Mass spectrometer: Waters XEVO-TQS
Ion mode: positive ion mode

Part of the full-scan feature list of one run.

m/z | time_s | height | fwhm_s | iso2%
466.993 | 1115 | 1.4e7 | 67 | -
395.244 | 1115 | 1.4e7 | 79 | -
89.171 | 1115 | 1.2e7 | 47 | -
312.421 | 1116 | 1.3e8 | 94 | -
285.091 | 1116 | 2.0e7 | 115 | -
355.048 | 1116 | 1.2e7 | 105 | -
355.176 | 1116 | 1.2e7 | 87 | -
100.372 | 1117 | 2.1e7 | 89 | -
95.060 | 1117 | 1.2e7 | 135 | -
312.229 | 1118 | 1.3e8 | 102 | -
99.476 | 1118 | 2.1e7 | 72 | -
333.287 | 1118 | 1.7e7 | 118 | -
213.853 | 1118 | 1.5e7 | 161 | -
213.725 | 1118 | 1.4e7 | 131 | -
278.562 | 1118 | 1.4e7 | 141 | -
94.932 | 1118 | 1.3e7 | 111 | -
146.840 | 1118 | 1.1e7 | 95 | -
80.850 | 1118 | 1.1e7 | 40 | -
312.293 | 1119 | 1.3e8 | 101 | -
132.695 | 1119 | 1.6e7 | 132 | -
132.759 | 1119 | 1.5e7 | 117 | -
394.988 | 1119 | 1.4e7 | 81 | -
132.631 | 1119 | 1.2e7 | 133 | -
70.738 | 1119 | 1.2e7 | 66 | -
311.781 | 1120 | 1.0e8 | 94 | -
100.116 | 1120 | 5.9e7 | 98 | -
100.180 | 1120 | 5.6e7 | 84 | -
99.604 | 1120 | 3.9e7 | 105 | -
100.308 | 1120 | 3.8e7 | 85 | -
467.121 | 1120 | 1.7e7 | 75 | -
467.057 | 1120 | 1.5e7 | 63 | -
133.207 | 1120 | 1.3e7 | 120 | -
81.106 | 1120 | 1.2e7 | 91 | -
94.676 | 1120 | 1.1e7 | 12 | -
99.860 | 1121 | 5.6e7 | 102 | -
225.054 | 1121 | 1.6e7 | 84 | -
467.313 | 1121 | 1.4e7 | 63 | -
466.801 | 1122 | 1.3e7 | 61 | -
367.977 | 1122 | 1.2e7 | 114 | -
540.215 | 1122 | 1.2e7 | 17 | -
354.856 | 1122 | 1.1e7 | 69 | -
311.653 | 1123 | 2.7e7 | 76 | -
440.943 | 1123 | 1.9e7 | 102 | -
441.327 | 1123 | 1.4e7 | 102 | -
70.994 | 1123 | 1.1e7 | 85 | -
367.337 | 1123 | 1.1e7 | 122 | -
312.165 | 1124 | 1.3e8 | 101 | -
311.717 | 1124 | 7.5e7 | 88 | -
313.445 | 1124 | 3.9e7 | 88 | -
332.903 | 1124 | 1.6e7 | 130 | -
441.263 | 1124 | 1.5e7 | 94 | -
70.674 | 1124 | 1.2e7 | 58 | -
213.917 | 1125 | 1.7e7 | 139 | -
441.199 | 1125 | 1.6e7 | 105 | -
440.751 | 1125 | 1.4e7 | 86 | -
366.825 | 1125 | 1.3e7 | 133 | -
440.687 | 1125 | 1.2e7 | 90 | -
88.979 | 1125 | 1.2e7 | 105 | -
88.723 | 1125 | 1.1e7 | 78 | -
88.787 | 1125 | 1.1e7 | 75 | -
283.683 | 1126 | 2.9e7 | 99 | -
466.929 | 1126 | 1.4e7 | 57 | -
146.776 | 1126 | 1.2e7 | 133 | -
467.249 | 1127 | 1.5e7 | 70 | -
467.185 | 1127 | 1.5e7 | 79 | -
470.898 | 1127 | 1.4e7 | 29 | -
471.346 | 1127 | 1.4e7 | 29 | -
467.377 | 1127 | 1.2e7 | 40 | -
483.891 | 1128 | 1.1e7 | 39 | -
146.648 | 1128 | 1.1e7 | 122 | -
132.887 | 1129 | 1.6e7 | 120 | -
484.019 | 1129 | 1.3e7 | 25 | -
484.211 | 1129 | 1.2e7 | 39 | -
368.041 | 1130 | 1.5e7 | 128 | -
470.770 | 1130 | 1.3e7 | 31 | -
368.233 | 1130 | 1.3e7 | 124 | -
484.147 | 1130 | 1.2e7 | 43 | -
483.955 | 1130 | 1.1e7 | 46 | -
366.697 | 1130 | 1.1e7 | 109 | -
487.859 | 1131 | 2.0e7 | 31 | -
488.243 | 1131 | 2.0e7 | 29 | -
488.051 | 1131 | 2.0e7 | 31 | -
487.923 | 1131 | 1.9e7 | 30 | -
488.371 | 1131 | 1.9e7 | 30 | -
488.435 | 1131 | 1.5e7 | 30 | -
471.282 | 1131 | 1.5e7 | 33 | -
133.015 | 1131 | 1.5e7 | 123 | -
470.834 | 1131 | 1.4e7 | 29 | -
132.567 | 1131 | 1.2e7 | 77 | -
470.706 | 1131 | 1.2e7 | 21 | -
488.179 | 1132 | 2.2e7 | 28 | -
488.307 | 1132 | 2.2e7 | 29 | -
488.115 | 1132 | 2.1e7 | 31 | -
487.987 | 1132 | 2.1e7 | 27 | -
471.026 | 1132 | 1.6e7 | 31 | -
487.795 | 1132 | 1.5e7 | 32 | -
470.962 | 1132 | 1.5e7 | 27 | -
133.143 | 1132 | 1.4e7 | 129 | -
441.391 | 1132 | 1.3e7 | 101 | -
664.065 | 1132 | 1.3e7 | 9 | -
